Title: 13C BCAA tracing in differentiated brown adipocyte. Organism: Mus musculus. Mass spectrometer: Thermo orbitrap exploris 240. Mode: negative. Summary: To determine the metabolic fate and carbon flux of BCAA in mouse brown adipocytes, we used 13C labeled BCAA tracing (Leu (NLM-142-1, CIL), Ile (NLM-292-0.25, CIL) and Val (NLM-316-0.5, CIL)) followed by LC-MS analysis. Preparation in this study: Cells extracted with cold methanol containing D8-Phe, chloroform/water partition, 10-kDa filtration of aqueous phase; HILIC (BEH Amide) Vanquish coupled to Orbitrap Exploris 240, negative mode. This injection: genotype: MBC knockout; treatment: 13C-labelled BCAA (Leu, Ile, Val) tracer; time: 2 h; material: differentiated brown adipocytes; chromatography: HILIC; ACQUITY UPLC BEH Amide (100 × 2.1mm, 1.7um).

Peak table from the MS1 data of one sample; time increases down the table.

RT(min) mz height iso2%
1.64 287.9401 9.9e4 -
1.64 85.9996 9.2e4 -
1.64 192.0877 9.2e4 -
1.64 334.9170 9.0e4 -
1.64 298.1048 7.8e4 -
1.64 151.0400 6.7e4 -
1.64 326.9812 6.7e4 -
1.64 615.8342 6.2e4 -
1.65 255.9746 5.5e5 -
1.65 381.9105 3.7e5 -
1.65 340.9517 1.9e5 -
1.65 202.0545 1.8e5 -
1.65 382.9373 1.6e5 -
1.65 276.9296 1.5e5 -
1.65 364.9832 1.4e5 -
1.65 630.8049 1.1e5 -
1.65 99.0087 9.9e4 -
1.65 416.0219 8.6e4 -
1.65 253.0315 8.3e4 -
1.65 366.9802 7.5e4 -
1.65 96.9601 6.6e4 -
1.67 120.0593 7.7e5 -
1.67 190.9575 5.1e5 80
1.67 203.0866 4.9e5 -
1.67 321.9894 4.3e5 -
1.67 202.0887 4.1e5 -
1.67 288.9338 1.6e5 -
1.67 365.9964 1.3e5 -
1.67 425.9298 1.2e5 -
1.67 263.1348 1.1e5 -
1.67 271.9486 1.0e5 -
1.67 360.9035 1.0e5 -
1.67 202.0478 8.8e4 -
1.67 417.9320 6.9e4 -
1.67 171.9964 6.8e4 -
1.68 190.9441 8.3e5 -
1.68 418.8633 6.9e5 -
1.68 351.9992 4.6e5 63
1.68 366.0150 3.2e5 -
1.68 323.0098 2.0e5 -
1.68 84.0091 1.6e5 -
1.68 612.8338 1.6e5 -
1.68 202.0962 1.6e5 -
1.68 325.0071 1.5e5 -
1.68 144.9583 1.3e5 -
1.68 202.1169 9.9e4 -
1.68 202.0418 9.5e4 -
1.68 402.8962 8.8e4 -
1.68 251.0060 8.7e4 -
1.68 168.0070 7.2e4 -
1.70 202.0872 6.3e5 -
1.70 323.9865 2.6e5 -
1.70 182.9887 2.1e5 -
1.70 382.0100 1.7e5 -
1.70 211.9467 1.2e5 -
1.70 336.9134 1.2e5 -
1.70 292.9312 1.1e5 -
1.70 206.0207 1.1e5 -
1.70 195.0259 1.0e5 -
1.70 484.8928 9.9e4 -
1.70 212.0335 9.9e4 -
1.70 169.0273 9.0e4 -
1.70 137.9867 8.1e4 -
1.70 97.0044 6.6e4 -
1.70 74.0248 6.4e4 -
1.70 123.9753 6.3e4 -
1.71 113.0245 3.8e5 -
1.71 190.9578 3.0e5 -
1.71 168.9994 1.0e5 -
1.71 221.0666 1.0e5 -
1.71 249.9106 8.0e4 -
1.71 346.9404 6.8e4 -
1.71 292.1405 6.4e4 -
1.72 164.0214 3.9e5 -
1.72 167.9973 1.1e5 -
1.72 482.8954 6.9e4 -
1.74 193.0718 6.2e5 -
1.74 225.0366 1.6e5 -
1.74 352.9572 1.5e5 -
1.74 198.0173 1.5e5 -
1.74 157.0143 8.0e4 -
1.74 354.9542 7.6e4 -
1.74 134.0472 7.6e4 -
1.74 123.0122 6.8e4 -
1.74 356.0096 6.3e4 -
1.77 101.0608 1.5e5 -
1.77 109.0408 1.4e5 -
1.77 316.0360 8.3e4 -
1.77 254.0520 7.9e4 -
1.78 179.0562 2.7e5 -
1.79 175.0183 4.4e5 -
1.79 211.0362 9.2e4 -
1.79 125.0608 9.0e4 -
1.81 191.0561 6.5e4 -
1.82 163.0183 2.6e5 -
1.84 167.0543 2.8e5 -
1.84 306.1561 1.0e5 -
1.85 278.1247 1.5e5 -
1.86 149.0608 7.2e4 -
1.89 99.0087 8.9e4 -
